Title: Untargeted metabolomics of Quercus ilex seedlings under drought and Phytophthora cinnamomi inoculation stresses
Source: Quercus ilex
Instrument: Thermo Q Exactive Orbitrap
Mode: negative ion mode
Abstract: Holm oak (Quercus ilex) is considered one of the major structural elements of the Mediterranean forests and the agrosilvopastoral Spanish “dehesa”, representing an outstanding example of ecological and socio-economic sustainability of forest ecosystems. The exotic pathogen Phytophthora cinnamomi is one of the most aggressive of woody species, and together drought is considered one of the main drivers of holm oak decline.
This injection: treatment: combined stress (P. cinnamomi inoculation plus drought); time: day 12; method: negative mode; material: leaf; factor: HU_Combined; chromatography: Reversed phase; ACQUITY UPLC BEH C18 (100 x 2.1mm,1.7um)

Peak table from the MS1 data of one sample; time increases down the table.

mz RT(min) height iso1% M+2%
469.193 6.57 4.7e6 20 4
415.197 6.57 1.6e6 - -
512.203 6.57 1.5e6 23 -
385.187 6.57 1.2e6 23 -
567.114 6.57 8.8e5 31 -
453.175 6.57 7.9e5 20 -
487.182 6.58 1.9e6 22 -
407.171 6.58 1.5e6 25 -
585.234 6.58 1.3e6 34 -
483.185 6.58 1.2e6 26 -
571.239 6.58 6.1e6 26 7
110.976 6.58 3.0e6 - -
112.982 6.58 2.8e6 - -
551.271 6.58 2.0e6 28 -
501.138 6.58 1.7e6 24 -
493.229 6.58 1.4e6 - -
601.175 6.58 1.3e6 31 -
315.145 6.58 9.9e5 19 -
619.259 6.58 8.7e5 28 -
971.356 6.58 7.4e5 56 -
433.150 6.58 7.2e5 - -
387.145 6.59 3.0e6 24 -
543.208 6.59 1.1e6 28 -
435.223 6.59 1.1e6 24 -
503.212 6.59 9.6e5 27 -
629.281 6.59 7.5e5 30 -
271.061 6.59 7.3e5 - -
565.250 6.59 3.3e6 31 7
601.250 6.59 2.2e6 36 -
485.167 6.60 1.9e6 26 -
243.124 6.60 8.7e5 - -
91.004 6.60 5.8e6 - -
112.981 6.60 2.7e6 - -
407.192 6.60 1.5e6 23 -
475.180 6.60 1.4e6 24 -
449.203 6.60 1.4e6 29 -
685.250 6.60 1.0e6 43 -
216.928 6.60 8.3e5 - -
557.223 6.60 7.5e5 25 -
555.245 6.60 7.3e5 - -
559.218 6.61 2.1e6 31 -
535.239 6.61 1.3e6 30 -
385.150 6.61 1.2e6 25 -
615.245 6.61 2.7e6 38 -
491.214 6.61 7.8e5 27 -
487.146 6.62 4.8e6 22 5
78.959 6.62 2.3e6 - -
573.218 6.62 1.7e6 33 -
495.224 6.62 1.0e6 36 -
545.187 6.62 1.6e6 31 -
489.198 6.62 7.9e5 - -
575.233 6.63 1.9e6 25 -
164.957 6.64 6.2e6 - -
115.921 6.64 2.4e6 - -
421.244 6.64 9.3e5 24 -
535.161 6.64 3.1e6 37 6
463.218 6.64 2.2e6 25 -
419.229 6.64 1.1e6 18 -
289.166 6.64 8.6e5 - -
327.229 6.65 1.3e6 18 -
341.064 6.65 1.2e6 19 -
273.077 6.65 7.1e6 17 -
130.944 6.65 6.6e6 - -
597.125 6.65 3.4e6 32 7
529.192 6.65 1.9e6 36 12
110.976 6.66 3.2e6 - -
445.244 6.66 1.8e6 24 -
581.186 6.66 1.3e6 32 -
513.231 6.66 1.2e6 33 -
653.222 6.66 1.0e6 46 -
631.240 6.66 1.0e6 30 -
723.118 6.66 7.2e5 40 -
183.102 6.67 1.5e6 16 -
417.213 6.67 1.2e6 22 -
557.091 6.67 1.1e6 23 -
559.202 6.67 9.9e5 30 -
527.213 6.67 8.6e5 33 -
567.114 6.68 3.8e6 34 8
433.208 6.68 2.9e6 28 -
603.096 6.68 7.6e5 27 -
551.213 6.68 1.7e6 24 -
543.171 6.68 1.5e6 25 -
531.223 6.68 1.5e6 33 71
601.213 6.68 1.2e6 32 -
525.255 6.68 8.1e5 34 -
421.281 6.69 3.4e6 - -
619.201 6.69 2.4e6 31 -
551.270 6.69 2.1e6 32 -
573.198 6.69 8.7e5 39 -
489.268 6.69 2.4e6 24 -
487.161 6.69 1.1e6 31 -
475.218 6.70 1.6e6 25 -
509.202 6.70 1.0e6 25 -
375.275 6.70 7.4e5 21 -
497.166 6.70 3.0e6 28 -
415.197 6.70 2.5e6 22 -
245.139 6.70 1.8e6 18 -
407.192 6.70 1.6e6 22 -
475.180 6.70 1.6e6 23 -
483.185 6.70 1.1e6 22 -
589.250 6.70 1.0e6 36 -
422.284 6.70 7.5e5 - -
199.098 6.71 4.1e6 11 -
213.113 6.71 1.8e6 11 -
565.250 6.71 1.6e6 34 -
517.229 6.71 1.2e6 - -
225.074 6.71 1.1e6 - -
327.106 6.71 8.2e5 - -
507.187 6.71 8.1e5 28 -
627.135 6.71 2.7e6 35 -
263.129 6.71 1.6e6 19 -
419.229 6.71 1.2e6 27 -
553.193 6.71 9.4e5 28 -
265.106 6.72 2.1e6 11 -
155.108 6.72 1.6e6 - -
461.203 6.72 1.5e6 31 -
341.100 6.72 8.3e5 - -
573.234 6.73 9.9e5 32 -
194.946 6.73 7.8e5 - -
547.239 6.73 1.3e6 28 -
509.224 6.74 2.4e6 24 -
367.153 6.74 2.0e6 16 29
449.203 6.74 1.4e6 25 -
131.944 6.74 9.1e5 - -
513.197 6.74 8.8e5 24 -
467.192 6.74 8.5e5 33 -
599.234 6.74 8.4e5 33 -
331.176 6.74 8.4e5 - -
645.274 6.74 2.5e6 31 8
429.153 6.74 2.3e6 22 -
443.229 6.74 9.6e5 24 -
629.258 6.74 7.5e5 27 -
503.177 6.75 1.4e6 24 -
551.177 6.75 9.0e5 36 -
226.927 6.75 7.3e5 - -
232.944 6.75 1.4e6 - -
254.926 6.75 8.8e5 - -
521.224 6.75 8.8e5 31 -
91.004 6.76 5.4e6 - -
431.192 6.76 4.5e6 25 -
597.125 6.76 2.5e6 34 7
495.162 6.76 1.9e6 19 -
585.234 6.76 1.5e6 37 -
551.213 6.76 1.3e6 25 -
385.150 6.76 1.3e6 19 16
493.208 6.76 1.2e6 33 -
520.910 6.76 8.5e5 - -
384.935 6.76 4.6e6 7 -
112.982 6.76 2.7e6 - -
569.164 6.76 2.3e6 22 12
471.187 6.76 1.9e6 30 -
581.187 6.76 1.9e6 28 -
553.229 6.76 1.8e6 27 -
375.166 6.76 1.5e6 24 -
341.124 6.76 1.2e6 16 -
507.164 6.76 9.9e5 22 34
539.174 6.76 7.2e5 29 -
463.219 6.77 2.4e6 27 -
523.218 6.77 2.4e6 31 -
535.239 6.77 1.8e6 28 -
533.260 6.77 8.7e5 27 -
598.419 6.77 7.3e5 40 -
92.955 6.78 2.1e6 - -
471.166 6.78 1.5e6 34 -
643.239 6.78 1.5e6 30 -
423.296 6.78 7.1e6 23 5
531.206 6.78 1.4e6 22 -
387.166 6.78 9.3e5 27 -
225.113 6.78 7.2e5 - -
293.049 6.79 2.3e6 - -
826.558 6.79 7.1e6 48 40
888.558 6.79 6.9e6 49 15
92.957 6.79 5.0e6 - -
92.956 6.79 3.5e6 - -
908.517 6.79 2.1e6 61 22
93.069 6.79 1.9e6 - -
93.067 6.79 1.5e6 - -
790.578 6.79 1.4e6 64 -
972.562 6.80 9.6e5 51 16
853.577 6.80 1.8e6 48 -
902.565 6.80 7.7e5 57 -
922.533 6.81 3.4e6 - -
549.255 6.81 2.0e6 26 -
511.218 6.81 1.4e6 29 -
185.118 6.81 9.8e5 - -
924.538 6.81 8.3e5 - -
495.187 6.81 7.8e5 31 -
91.004 6.82 5.6e6 3 -
199.098 6.82 2.6e6 11 -
501.177 6.82 1.9e6 27 -
589.248 6.82 9.9e5 30 -
489.104 6.82 8.4e5 31 -
923.535 6.83 2.1e6 - -
213.113 6.83 1.1e6 - -
593.244 6.83 8.1e5 34 -
467.323 6.84 8.7e5 - -
459.187 6.84 2.0e6 24 -
581.317 6.84 1.9e6 30 -
613.229 6.84 1.6e6 34 -
577.123 6.84 1.4e6 32 -
965.387 6.84 1.1e6 48 15
91.004 6.85 4.8e6 - -
495.164 6.85 3.6e6 24 56
585.234 6.85 3.1e6 34 -
641.168 6.85 2.1e6 25 -
631.240 6.85 1.6e6 36 -
625.151 6.85 1.4e6 32 -
603.245 6.85 9.5e5 32 -
522.183 6.85 8.4e5 23 -
130.944 6.85 5.2e6 - -
477.234 6.85 1.8e6 22 -
591.138 6.85 1.7e6 33 -
551.177 6.86 1.5e6 29 -
571.219 6.86 9.1e5 35 -
241.108 6.86 8.4e5 - -
431.192 6.86 5.9e6 23 -
493.208 6.86 1.4e6 28 -
569.166 6.86 8.3e5 35 58
587.251 6.86 7.6e5 41 -
91.004 6.87 5.0e6 - -
395.147 6.87 1.1e6 23 -
489.268 6.88 3.1e6 29 -
421.281 6.88 2.9e6 21 -
567.266 6.88 2.6e6 28 41
429.153 6.88 1.9e6 18 -
367.153 6.88 1.2e6 21 32
635.253 6.88 8.3e5 30 -
405.213 6.88 8.0e5 22 -
214.145 6.88 9.1e5 - -
623.292 6.88 9.0e5 30 -
112.981 6.89 2.6e6 - -
583.218 6.89 1.7e6 34 -
645.274 6.89 1.0e6 35 -
387.166 6.89 9.3e5 22 -
331.176 6.89 7.6e5 21 -
578.290 6.89 1.2e6 21 -
483.209 6.89 1.1e6 28 -
521.260 6.90 3.2e6 - -
509.224 6.90 2.1e6 23 -
112.982 6.90 2.7e6 - -
499.182 6.90 1.6e6 - -
511.216 6.91 4.2e6 27 -
577.286 6.91 3.6e6 - -
110.976 6.91 3.2e6 - -
553.229 6.91 2.7e6 31 -
625.250 6.91 9.2e5 - -
443.229 6.91 7.2e6 24 -
565.250 6.91 1.4e6 31 -
413.145 6.91 8.2e5 - -
91.004 6.92 4.4e6 - -
583.240 6.92 1.1e6 35 -
495.245 6.92 9.2e5 23 -
559.276 6.92 7.3e5 36 -
585.255 6.93 3.4e6 37 8
609.125 6.93 1.4e6 35 -
553.287 6.93 1.3e6 24 -
481.208 6.93 2.6e6 24 -
477.234 6.93 1.7e6 24 -
569.354 6.93 1.4e6 29 -
595.239 6.93 9.4e5 33 -
595.201 6.93 8.8e5 35 -
515.176 6.93 8.2e5 - -
529.192 6.94 1.6e6 28 -
489.198 6.94 1.4e6 28 -
281.103 6.94 8.7e5 - -
513.232 6.94 2.5e6 31 -
585.218 6.95 1.3e6 25 -
571.239 6.95 1.2e6 36 -
495.187 6.95 1.1e6 - -
489.104 6.95 2.7e6 25 -
475.124 6.95 1.3e6 31 -
413.182 6.95 8.4e5 30 -
130.944 6.96 7.0e6 - -
535.275 6.96 1.2e6 29 -
271.061 6.96 4.5e6 16 -
110.976 6.96 3.2e6 - -
653.245 6.96 3.0e6 31 -
551.213 6.96 1.7e6 29 -
403.140 6.96 1.0e6 - -
440.313 6.96 8.5e5 26 -
181.087 6.96 7.8e5 - -
561.255 6.96 7.4e5 30 -
523.219 6.97 2.8e6 32 -
535.239 6.97 9.5e5 25 -
637.212 6.97 7.6e5 41 -
435.224 6.97 1.1e6 22 -
551.271 6.98 2.6e6 28 -
329.139 6.98 2.2e6 18 -
509.145 6.98 2.1e6 32 -
619.259 6.98 1.0e6 33 -
561.291 6.98 7.4e5 31 -
443.132 6.98 2.9e6 25 -
419.192 6.98 8.4e5 22 -
539.156 6.99 1.7e6 33 -
489.177 6.99 8.1e5 27 -
112.982 6.99 3.2e6 - -
535.203 6.99 1.7e6 27 -
597.180 6.99 1.6e6 28 -
551.175 6.99 9.2e5 27 -
91.004 7.00 4.9e6 - -
112.982 7.00 2.9e6 - -
497.180 7.00 1.1e6 33 -
489.268 7.00 1.8e6 24 -
589.248 7.00 1.2e6 28 -
461.203 7.01 6.7e6 24 3
559.179 7.01 2.6e6 25 -
1035.617 7.01 1.3e6 65 -
333.109 7.01 1.3e6 18 -
643.183 7.01 9.7e5 - -
547.239 7.01 9.3e5 29 -
939.642 7.01 2.6e6 54 45
481.208 7.01 1.8e6 27 -
423.296 7.02 7.1e6 22 5
1017.658 7.02 2.1e6 58 18
1001.642 7.02 1.3e6 62 19
595.201 7.02 7.5e5 41 -
565.250 7.03 2.0e6 30 -
657.276 7.03 1.0e6 31 -
711.396 7.03 1.0e6 38 -
589.189 7.03 1.1e6 37 -
619.180 7.03 1.1e6 32 20
635.196 7.04 5.0e6 32 -
479.192 7.04 8.5e5 29 -
523.239 7.04 1.2e6 27 -
637.342 7.04 1.2e6 33 -
569.354 7.05 2.9e6 30 8
513.197 7.05 2.8e6 24 -
809.302 7.05 1.4e6 41 17
627.190 7.05 1.2e6 27 -
473.202 7.05 9.5e5 28 -
509.242 7.05 8.5e5 32 -
527.249 7.05 8.4e5 29 -
110.976 7.05 3.0e6 - -
511.239 7.05 1.7e6 28 -
571.180 7.05 1.1e6 33 -
579.227 7.05 8.5e5 33 -
559.201 7.06 1.9e6 27 -
433.208 7.06 1.6e6 21 -
587.196 7.06 3.8e6 27 -
653.151 7.06 2.6e6 34 10
183.103 7.07 3.5e6 12 -
495.208 7.07 1.3e6 23 -
463.219 7.07 1.3e6 26 -
487.218 7.07 7.8e5 29 -
637.248 7.07 2.1e6 34 9
435.224 7.07 1.4e6 27 -
475.219 7.07 9.7e5 27 -
503.212 7.07 8.4e5 18 -
110.976 7.08 3.2e6 - -
112.982 7.08 2.8e6 - -
607.204 7.08 2.0e6 34 -
667.237 7.08 7.3e5 38 -
91.004 7.08 5.4e6 - -
531.114 7.08 3.1e6 32 7
477.234 7.08 1.4e6 27 -
527.169 7.08 7.9e5 31 -
605.185 7.09 5.5e6 30 -
537.198 7.09 5.4e6 31 5
589.169 7.09 8.9e5 28 -
617.261 7.09 8.7e5 32 -
335.111 7.09 8.6e5 - -
289.106 7.09 7.9e5 - -
429.176 7.09 2.0e6 23 -
481.171 7.09 1.3e6 30 -
623.141 7.10 4.8e6 34 9
223.134 7.10 1.8e6 14 -
475.125 7.10 1.5e6 25 -
445.244 7.10 6.9e6 23 4
115.921 7.10 2.4e6 - -
497.166 7.11 3.2e6 27 -
110.976 7.11 3.1e6 - -
513.232 7.11 2.7e6 27 -
485.166 7.11 1.5e6 24 -
737.133 7.11 1.2e6 39 -
501.198 7.11 7.6e5 - -
431.192 7.11 4.4e6 23 -
529.169 7.11 3.2e6 26 5
467.169 7.11 1.6e6 27 29
273.077 7.11 1.5e6 26 -
559.219 7.11 1.5e6 31 -
583.166 7.11 1.4e6 29 -
613.172 7.11 1.2e6 22 -
519.244 7.11 1.1e6 33 -
563.143 7.12 1.1e6 37 -
577.287 7.13 1.6e6 - -
511.218 7.13 9.8e5 35 -
643.166 7.13 8.8e5 45 -
493.208 7.13 7.8e5 39 -
565.250 7.13 1.0e6 23 -
493.229 7.14 1.1e6 25 -
632.275 7.14 9.9e5 - -
597.255 7.14 8.8e5 30 -
243.160 7.14 2.6e6 15 -
603.266 7.14 1.7e6 37 15
565.229 7.14 9.4e5 30 -
593.130 7.15 3.5e6 34 8
452.168 7.15 2.9e6 22 -
455.214 7.15 2.0e6 26 -
569.203 7.15 1.2e6 39 -
112.982 7.16 3.2e6 - -
